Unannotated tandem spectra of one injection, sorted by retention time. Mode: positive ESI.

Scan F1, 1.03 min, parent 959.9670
101.004 11
174.029 8
275.983 7
465.042 7
736.639 7
806.049 8
807.152 7
820.569 8
836.265 8
843.533 7
864.407 8
901.863 7
959.971 100

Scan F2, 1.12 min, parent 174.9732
89.979 8
97.995 37
107.000 41
108.999 9
114.985 9
116.005 100
117.008 9
124.974 7
125.010 10
126.006 8
132.013 10
133.030 9
136.945 7
137.001 44
144.012 8
146.006 44
147.003 14
156.979 11
157.960 14
163.028 8
170.996 9
174.974 8

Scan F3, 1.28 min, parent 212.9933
97.994 9
107.000 27
114.974 7
115.966 7
116.004 23
117.002 7
117.979 7
121.968 7
134.979 15
135.053 34
137.002 64
146.008 100
147.005 8
155.010 7
168.962 7
173.979 7
176.009 18
187.064 7
192.068 7
194.991 9
211.149 7
212.990 7

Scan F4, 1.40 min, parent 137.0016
89.977 10
97.995 69
98.995 8
102.957 7
106.915 7
106.979 8
106.999 100
107.024 9
107.996 8
108.991 8
109.008 9
115.004 9
115.969 15
116.005 100
116.935 8
117.005 11
117.958 8
122.973 7
125.012 33
129.016 9
134.940 8
134.984 9

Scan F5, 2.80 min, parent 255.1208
103.075 15
107.086 12
131.088 8
133.099 9
163.152 9
179.107 10
179.961 10
189.164 8
191.147 14
196.066 9
196.964 14
207.069 9
207.117 8
207.171 11
216.104 8
217.057 8
232.990 8
234.943 10
237.107 28
252.947 11
253.107 33
255.121 100

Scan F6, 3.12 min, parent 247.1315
97.921 9
115.010 8
125.061 10
140.145 12
156.042 9
156.112 9
159.115 9
160.066 10
161.089 8
169.047 9
175.064 8
180.061 9
182.011 8
183.016 9
190.076 9
210.064 9
214.981 9
215.089 10
219.055 9
223.087 8
226.106 10
247.132 100

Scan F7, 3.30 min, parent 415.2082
123.011 4
138.063 4
159.086 4
160.134 4
165.065 4
181.126 4
203.953 4
209.115 4
221.116 9
233.115 100
234.121 21
261.289 4
265.037 4
279.133 4
305.103 4
311.098 4
365.690 4
378.683 4
378.881 4
389.029 4
395.181 4
415.208 16

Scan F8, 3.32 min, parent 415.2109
139.110 8
158.100 9
162.977 8
168.083 7
203.110 7
209.156 9
210.124 7
221.117 11
226.100 9
229.090 7
233.115 100
234.122 29
238.116 7
254.824 8
289.063 7
291.056 8
352.954 7
363.243 7
374.096 7
397.217 8
413.192 7
413.311 7

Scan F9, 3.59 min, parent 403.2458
139.998 10
145.059 9
149.061 10
163.109 10
167.081 8
212.998 9
219.062 10
226.099 10
245.150 9
249.099 9
271.039 10
277.138 9
292.953 9
297.231 9
323.110 13
334.057 9
346.103 9
360.870 9
400.217 9
401.195 9
401.224 38
403.243 100

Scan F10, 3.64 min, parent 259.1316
109.067 6
115.951 6
131.095 6
151.030 7
157.088 7
171.124 6
175.051 7
197.065 7
197.974 9
211.207 6
215.983 10
219.106 7
219.947 8
226.107 9
231.025 6
233.157 7
235.112 7
237.944 7
257.152 9
257.185 6
257.256 8
259.129 100

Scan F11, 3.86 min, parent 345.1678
97.064 9
113.023 8
126.127 9
143.020 9
166.120 9
177.170 9
191.102 8
195.011 9
196.102 9
225.197 10
226.100 8
232.929 9
247.234 8
263.174 8
264.134 8
274.042 8
284.096 9
289.933 9
301.208 10
306.077 10
343.163 11
345.166 100

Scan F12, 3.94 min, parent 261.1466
97.915 7
121.071 7
135.081 8
140.055 7
145.062 6
159.083 6
162.938 7
162.974 8
178.090 9
185.081 10
187.078 7
191.109 6
196.096 6
198.021 8
204.080 12
205.088 11
218.104 8
236.946 17
237.087 6
251.092 6
259.130 37
261.145 100

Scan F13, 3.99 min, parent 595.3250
63.072 7
105.972 5
136.975 5
163.071 6
201.024 6
205.091 5
266.088 7
273.145 100
274.149 18
301.138 7
303.155 7
311.248 5
345.167 46
346.172 9
349.186 5
357.180 6
375.201 6
401.237 6
402.230 5
442.970 5
499.927 6
576.940 5

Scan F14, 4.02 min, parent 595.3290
105.068 6
197.079 5
242.918 5
253.111 5
269.113 5
271.147 5
273.146 100
273.186 6
274.148 11
281.115 5
345.170 19
349.235 6
363.159 5
376.927 5
475.148 5
479.466 6
481.058 6
505.269 6
517.325 5
529.007 7
530.752 6
551.143 6

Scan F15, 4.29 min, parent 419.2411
140.069 7
218.129 10
219.102 9
220.113 10
247.131 19
263.129 8
287.153 8
291.122 19
292.129 9
298.967 7
300.137 7
301.132 10
331.152 17
332.154 11
333.167 20
345.164 9
354.882 7
394.133 8
403.242 8
416.218 9
417.226 38
419.239 100

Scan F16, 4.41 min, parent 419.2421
165.093 13
176.080 9
178.098 15
183.138 9
212.926 9
219.110 9
251.963 10
269.867 9
286.130 9
287.160 14
288.911 11
291.119 22
299.121 11
311.206 9
329.949 9
331.149 40
334.917 9
348.432 9
401.229 18
402.216 11
417.225 52
419.245 100

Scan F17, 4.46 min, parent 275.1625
157.058 3
157.103 3
161.065 4
161.854 3
163.112 4
175.044 3
176.995 4
186.072 3
193.029 3
196.968 4
198.954 3
202.024 3
206.067 3
218.089 3
234.954 3
235.131 4
244.055 3
259.913 3
263.135 3
273.111 4
273.146 22
275.163 100

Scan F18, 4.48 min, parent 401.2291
144.868 5
175.151 8
181.123 6
195.041 6
217.161 11
231.098 6
237.118 9
303.107 6
321.179 6
323.165 8
329.208 6
345.219 7
348.035 6
348.128 6
353.118 8
358.852 6
381.869 5
382.913 7
392.009 6
399.214 17
399.723 6
401.228 100

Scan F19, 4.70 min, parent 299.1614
90.050 12
119.010 9
135.048 9
140.142 11
141.132 12
147.119 10
169.179 10
193.023 10
197.012 10
205.014 11
211.022 9
215.107 9
219.104 12
221.109 19
243.897 9
250.099 9
256.266 10
257.250 15
257.974 15
273.993 11
275.263 10
299.162 100

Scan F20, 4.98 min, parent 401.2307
161.095 9
167.066 8
169.099 8
216.089 8
224.913 10
246.946 10
269.159 9
295.138 9
302.345 9
313.181 9
334.389 9
340.854 10
353.249 9
354.912 8
355.184 14
356.188 14
357.922 8
371.188 9
399.214 30
399.263 10
399.312 12
401.232 100

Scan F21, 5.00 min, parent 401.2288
109.072 8
123.117 8
125.099 9
159.068 9
207.140 9
209.983 8
218.801 10
219.103 8
237.843 8
251.774 10
274.053 9
316.860 9
322.190 10
323.674 9
355.201 10
357.230 8
372.658 8
380.879 9
384.226 13
394.999 8
399.213 44
401.232 100

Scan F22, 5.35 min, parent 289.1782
106.087 5
152.943 4
164.934 4
167.107 4
185.038 5
193.123 5
202.990 5
204.980 4
211.074 4
212.249 4
220.924 4
223.093 4
226.117 4
228.106 4
240.030 4
242.723 4
266.992 5
269.237 4
270.928 4
271.078 6
287.159 5
289.178 100

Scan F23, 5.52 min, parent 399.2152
143.086 6
160.121 7
187.072 11
232.984 6
235.088 8
247.124 7
270.977 6
275.151 9
285.175 7
287.167 7
289.165 6
307.175 8
317.215 6
344.687 6
351.680 6
353.173 59
354.177 15
355.185 7
357.241 9
363.786 6
397.271 11
399.215 100

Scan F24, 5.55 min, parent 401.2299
178.077 7
179.072 7
219.101 12
239.139 6
247.162 7
259.126 11
269.155 7
307.091 7
319.356 7
324.179 7
328.090 6
330.180 7
347.957 8
353.173 23
355.182 6
357.239 7
371.065 9
381.217 11
382.211 8
389.995 6
399.212 91
401.229 100

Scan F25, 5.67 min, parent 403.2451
121.027 8
121.045 8
167.068 11
177.870 8
207.099 10
219.098 17
220.106 11
221.113 12
234.140 8
249.110 15
269.149 8
274.153 12
285.143 11
303.159 13
315.158 44
331.168 8
345.041 8
385.236 18
400.215 17
401.134 10
401.228 59
403.244 100

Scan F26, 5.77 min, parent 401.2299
199.072 5
202.879 4
217.118 5
219.101 5
231.138 6
241.161 5
249.109 10
253.130 4
257.158 7
258.161 12
271.165 5
273.140 9
315.152 11
316.224 4
332.942 5
343.852 5
344.063 4
381.201 7
383.221 7
385.237 12
399.216 19
401.228 100

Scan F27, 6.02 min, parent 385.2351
123.121 4
165.129 4
172.128 4
175.152 4
181.120 5
189.087 4
253.121 4
263.200 4
274.959 4
281.102 4
285.185 4
287.195 4
288.813 4
296.936 4
299.130 5
323.148 4
343.180 4
350.069 4
369.227 5
383.220 19
383.281 5
385.234 100

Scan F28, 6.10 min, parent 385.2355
121.097 8
135.081 8
143.084 7
156.090 10
159.085 7
162.909 7
199.157 9
201.126 8
202.004 7
225.134 9
228.961 9
236.922 8
239.062 7
255.969 8
262.039 7
287.691 7
302.151 7
309.166 8
345.049 7
383.076 7
383.219 19
385.236 100

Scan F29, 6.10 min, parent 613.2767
301.142 32
302.145 9
303.153 4
335.126 100
336.128 31
337.130 5

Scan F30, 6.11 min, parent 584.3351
91.060 18
160.110 30
165.075 10
167.087 10
181.103 59
197.081 10
197.123 11
213.193 11
218.121 10
221.044 11
243.043 11
250.156 19
294.150 100
301.139 43
302.147 55
303.147 63
349.035 11
372.231 12
386.210 63
387.217 48
401.212 18
584.334 82

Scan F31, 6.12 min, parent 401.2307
147.085 1
167.075 1
185.077 1
219.102 1
228.906 1
229.119 1
246.914 1
261.041 1
269.153 1
275.123 1
301.142 14
302.144 3
303.157 1
335.124 1
362.916 4
363.114 2
364.120 1
380.921 1
381.124 1
399.217 1
399.289 1
401.231 100

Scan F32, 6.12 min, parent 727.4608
160.089 7
213.097 6
257.040 6
270.879 7
335.127 7
337.142 5
350.908 7
363.145 6
365.839 7
374.982 6
419.180 8
426.850 5
445.278 5
447.026 5
447.268 6
453.251 6
536.293 6
558.485 5
564.125 7
648.733 6
702.737 6
727.459 100

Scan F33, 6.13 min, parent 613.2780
115.977 4
220.926 5
236.148 5
237.910 5
245.089 4
268.992 4
282.769 4
301.140 33
302.147 12
302.190 4
325.180 4
333.165 4
333.206 8
335.127 100
336.130 24
337.139 4
360.892 5
473.259 4
475.787 5
486.777 4
506.613 5
570.339 6

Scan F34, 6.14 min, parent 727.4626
107.969 5
133.085 4
231.132 4
250.115 4
289.104 5
301.141 9
302.145 4
310.186 5
314.925 4
330.911 6
335.115 6
339.199 4
401.228 5
447.249 4
453.223 5
472.009 6
478.008 5
551.802 5
573.542 5
654.332 5
681.785 4
727.458 100

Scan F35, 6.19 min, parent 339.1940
251.075 3
301.142 93
302.146 5
307.133 3
339.193 100

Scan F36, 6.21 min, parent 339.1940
56.052 2
84.101 2
109.066 2
133.108 2
165.017 2
187.094 2
190.980 2
197.152 2
218.077 2
227.107 2
253.226 2
258.926 2
275.230 2
279.110 3
285.071 2
301.141 62
307.133 4
314.925 3
316.673 2
317.892 2
337.192 2
339.194 100

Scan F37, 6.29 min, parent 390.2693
133.099 9
137.824 8
143.074 10
149.026 8
173.132 9
187.124 8
235.060 8
251.865 8
252.197 8
261.154 8
269.152 9
291.155 10
292.899 8
303.904 8
333.865 8
362.140 9
372.262 8
387.254 44
387.307 10
388.110 10
388.253 63
390.267 100

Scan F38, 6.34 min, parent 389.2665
114.154 2
119.082 2
139.061 2
145.103 3
149.026 2
191.108 2
203.197 2
225.163 2
246.852 2
257.110 2
261.154 2
277.119 2
279.975 2
295.114 2
298.905 2
311.976 2
329.859 2
374.670 2
383.240 2
387.199 2
387.249 24
389.266 100

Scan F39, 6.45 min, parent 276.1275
66.890 12
86.959 12
119.085 12
133.099 11
145.102 11
149.023 100
161.096 12
179.144 12
187.147 17
189.128 13
195.913 12
205.122 11
213.048 12
213.935 12
215.180 18
222.101 11
224.037 11
241.157 11
245.101 12
246.974 14
253.111 12
274.148 16

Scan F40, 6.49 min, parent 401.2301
131.047 5
138.070 4
162.067 5
179.040 4
229.115 7
246.924 4
247.092 7
253.108 7
265.054 5
271.171 4
273.106 6
287.128 4
301.144 9
306.143 4
312.880 5
313.146 8
315.161 23
315.703 4
321.205 4
385.223 7
399.220 6
401.230 100

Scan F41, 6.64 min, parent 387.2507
112.044 1
122.107 1
147.112 1
149.020 2
167.037 2
199.163 2
215.069 2
223.069 1
243.049 1
307.939 2
309.261 1
314.911 1
325.212 1
341.167 2
343.214 1
352.419 1
357.207 1
377.306 1
385.157 2
385.235 8
385.288 3
387.250 100

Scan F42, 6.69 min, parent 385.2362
97.943 13
104.122 11
109.097 11
120.992 12
132.092 15
145.060 12
151.053 14
161.133 12
177.156 12
181.101 11
192.214 11
212.151 11
219.101 12
229.124 11
266.117 12
270.918 13
314.173 12
353.170 14
359.222 13
366.444 12
383.221 48
385.235 100

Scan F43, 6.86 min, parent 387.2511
95.084 5
148.081 6
173.135 5
187.105 5
191.145 6
207.100 7
207.134 7
211.155 5
225.119 5
237.165 6
258.149 5
263.097 6
309.203 23
310.204 10
310.708 5
338.961 5
341.116 10
359.137 7
366.060 5
385.236 93
385.344 6
387.249 100

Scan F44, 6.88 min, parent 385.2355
100.077 2
117.067 2
185.063 2
191.137 2
203.149 2
221.115 2
253.115 2
275.732 2
307.137 2
309.205 5
318.208 2
321.122 2
331.161 2
333.291 2
334.032 2
341.118 4
359.135 3
364.287 2
367.871 2
383.219 12
383.310 2
385.234 100

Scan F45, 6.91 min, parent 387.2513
153.088 2
179.107 2
198.083 3
255.161 2
273.131 2
291.186 2
292.011 2
309.209 7
310.204 4
310.252 2
317.206 4
341.125 4
342.127 5
347.034 3
353.160 2
359.136 5
366.262 2
368.753 2
377.407 2
385.235 65
385.288 4
387.251 100

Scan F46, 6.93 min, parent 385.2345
143.077 3
157.101 3
207.100 3
213.100 3
213.121 3
225.965 4
247.131 3
282.322 3
287.866 4
290.920 3
309.204 5
310.087 3
326.200 4
335.905 3
340.351 3
341.667 3
367.213 4
380.809 3
383.096 4
383.213 6
383.282 3
385.235 100

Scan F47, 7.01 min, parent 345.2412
109.101 10
129.070 8
131.084 4
171.118 4
175.109 4
177.066 4
218.121 4
219.100 7
255.997 4
259.129 5
261.810 4
264.234 4
265.105 4
271.170 4
283.050 4
283.915 4
299.197 4
305.252 4
329.239 4
337.723 4
343.222 7
345.240 100

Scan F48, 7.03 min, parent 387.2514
111.999 3
131.085 2
141.070 4
187.085 2
202.114 3
228.145 3
269.116 3
319.700 3
324.196 2
369.289 5
384.382 3
385.235 82
385.295 5
387.251 100

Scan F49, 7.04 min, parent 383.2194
95.090 51
97.068 47
109.105 53
127.112 45
131.085 41
141.086 54
148.942 42
151.075 49
163.071 42
224.134 46
230.965 42
233.120 42
262.193 42
271.308 44
272.144 45
302.213 44
331.186 52
334.898 45
339.309 54
341.251 58
366.283 44
383.217 100

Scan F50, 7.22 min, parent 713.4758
62.084 5
211.257 4
220.940 4
226.948 4
236.880 5
327.690 4
330.893 5
339.186 6
340.194 4
362.921 4
363.289 5
367.227 16
368.218 4
369.241 100
370.245 30
385.230 6
389.271 5
591.900 4
614.729 4
627.278 4
656.768 4
713.473 16

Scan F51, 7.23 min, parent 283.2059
130.080 37
139.115 42
153.068 38
157.885 34
160.994 41
164.970 41
169.078 37
171.116 41
173.090 37
193.123 37
197.090 34
200.984 44
224.153 37
235.210 63
244.929 39
247.181 37
260.916 39
264.144 41
265.183 52
268.307 44
281.199 100
281.246 41

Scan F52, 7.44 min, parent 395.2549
119.089 6
139.077 7
139.872 6
168.985 6
189.100 9
203.234 7
213.129 8
229.045 7
248.055 8
263.100 6
265.112 7
271.177 7
279.150 7
285.144 6
297.983 8
299.166 6
301.681 7
338.225 7
345.241 8
352.677 7
366.193 7
395.254 100

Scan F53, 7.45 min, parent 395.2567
135.053 4
156.916 2
169.021 2
175.073 4
177.120 3
250.040 3
275.088 2
283.262 3
285.336 2
286.307 3
315.187 2
319.235 3
321.244 3
325.962 2
331.244 2
353.201 2
355.222 2
363.228 2
365.721 2
375.800 3
393.300 5
395.256 100

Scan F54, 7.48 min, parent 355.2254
135.078 7
145.098 9
154.065 8
185.142 8
230.058 8
241.157 11
248.152 8
267.196 7
276.172 7
277.109 8
285.188 7
288.922 18
291.219 8
306.188 8
309.224 19
315.222 8
315.703 9
331.299 12
333.174 8
343.734 10
353.173 32
355.224 100

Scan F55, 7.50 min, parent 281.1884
105.048 6
117.957 6
149.027 14
150.024 11
154.072 5
157.098 5
164.927 6
171.116 5
175.072 8
202.035 5
220.937 6
225.164 6
231.040 7
245.219 8
246.980 7
251.200 5
255.110 6
259.955 6
269.090 6
279.146 10
279.193 30
281.190 100

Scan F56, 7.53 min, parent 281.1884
93.073 7
135.055 6
149.025 11
154.121 7
155.059 7
162.041 6
167.029 6
169.029 5
171.113 7
186.028 6
203.129 6
205.102 7
220.100 6
222.935 6
237.072 6
252.737 7
252.908 7
258.257 7
265.179 6
279.089 6
279.230 10
281.187 100

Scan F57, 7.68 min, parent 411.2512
131.085 6
157.106 6
167.065 8
204.113 12
241.115 7
269.113 7
277.151 6
277.192 6
283.168 12
295.165 6
304.165 6
311.842 6
335.196 6
339.194 6
353.208 6
365.208 100
366.212 19
367.214 6
382.210 8
393.237 21
409.238 7
411.251 84

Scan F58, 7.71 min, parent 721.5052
135.118 5
206.084 3
219.139 3
226.955 5
229.126 4
230.744 3
240.959 3
267.112 3
342.197 4
355.219 5
362.221 3
371.187 4
371.255 100
372.263 24
373.265 8
374.254 4
375.224 4
395.248 11
459.214 3
524.799 4
566.727 3
721.506 12

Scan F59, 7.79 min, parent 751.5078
161.057 12
169.060 13
181.051 12
217.123 18
269.760 11
273.146 18
299.162 33
300.167 22
363.247 11
364.261 11
369.243 30
370.250 14
373.100 12
387.251 100
388.252 49
403.220 17
403.261 15
411.255 30
641.438 12
709.388 14
710.416 11
711.400 13

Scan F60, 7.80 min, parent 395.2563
54.971 6
135.056 6
149.018 5
157.103 5
181.021 7
207.200 5
212.151 6
267.258 5
273.193 5
275.141 5
281.202 5
299.169 5
308.260 5
312.936 8
326.685 6
330.184 5
330.889 5
334.163 7
366.231 5
373.738 5
393.239 97
395.253 100

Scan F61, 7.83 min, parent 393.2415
133.104 3
199.885 2
201.063 2
209.155 3
222.095 2
229.081 2
253.184 2
276.112 2
285.178 2
287.164 2
300.917 2
311.192 3
317.095 2
331.838 2
337.200 3
341.663 2
346.233 2
356.278 2
362.413 2
377.317 2
391.287 2
393.239 100

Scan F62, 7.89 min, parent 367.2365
117.071 27
128.912 30
145.067 27
151.110 27
155.084 36
161.097 36
169.096 28
179.110 37
183.120 37
217.052 45
229.081 28
283.207 53
285.218 35
295.699 29
301.216 100
310.666 30
319.219 27
329.245 57
347.257 65
348.267 40
358.144 29
358.234 28

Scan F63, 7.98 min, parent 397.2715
119.093 5
155.079 5
173.095 6
179.034 5
188.094 6
193.115 5
213.045 5
213.135 5
218.868 4
219.071 5
293.162 5
305.699 5
310.133 7
313.155 4
321.239 8
334.665 4
344.657 5
355.843 5
357.779 5
370.253 5
395.260 23
397.271 100

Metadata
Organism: Cyanobacteria
Acquired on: maXis
Preparation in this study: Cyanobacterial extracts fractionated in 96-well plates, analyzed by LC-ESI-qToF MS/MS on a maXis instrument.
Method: LC-ESI-qToF MS/MS, maXis
Dataset: Cyanobacteria
